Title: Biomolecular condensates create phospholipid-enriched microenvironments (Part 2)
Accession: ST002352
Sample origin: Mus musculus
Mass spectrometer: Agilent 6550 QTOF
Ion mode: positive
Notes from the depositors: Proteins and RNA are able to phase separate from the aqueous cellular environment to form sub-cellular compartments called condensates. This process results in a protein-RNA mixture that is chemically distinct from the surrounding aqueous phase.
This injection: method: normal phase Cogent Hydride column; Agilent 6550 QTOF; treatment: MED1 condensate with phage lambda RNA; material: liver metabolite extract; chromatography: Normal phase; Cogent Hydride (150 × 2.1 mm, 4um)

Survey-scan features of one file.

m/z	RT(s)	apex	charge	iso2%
314.1	1153	2.2e5	-	-
337.1	1153	5.0e4	-	-
315.1	1159	9.0e6	1	-
329.1	1159	1.3e6	1	-
160.1	1160	4.0e5	1	-
317.1	1163	1.8e5	-	-
184.1	1182	1.3e5	-	-
317.1	1232	8.9e4	-	-
317.1	1251	6.2e4	-	-
316.1	1284	2.0e5	1	-
316.1	1292	1.7e5	-	-
309.1	1294	9.2e4	-	-
316.1	1296	1.6e5	-	-
352.2	1306	2.6e5	-	-
309.1	1315	9.2e4	-	-
351.2	1317	1.9e6	-	-
59.1	1327	3.1e5	-	-
353.2	1328	4.8e4	-	-
513.9	1383	3.6e4	-	-
314.0	1386	2.4e5	1	-
313.0	1386	5.9e4	-	-
318.9	1388	3.6e4	1	-
177.1	1389	3.5e4	-	-
365.2	1409	5.1e5	1	-
328.0	1410	7.5e4	-	-
321.1	1410	4.1e4	-	-
350.2	1416	5.1e4	-	-
235.1	1433	3.0e5	1	-
358.0	1436	4.9e4	-	-
292.1	1441	9.8e5	-	-
294.1	1441	4.9e5	-	-
308.1	1445	1.0e6	-	-
294.1	1446	5.1e5	-	-
309.1	1448	1.9e5	1	-
307.1	1449	9.0e6	-	-
174.1	1453	5.4e4	-	-
294.1	1456	6.4e5	-	-
294.1	1461	7.9e5	-	-
329.1	1466	2.7e5	-	-
294.1	1468	8.9e5	-	-
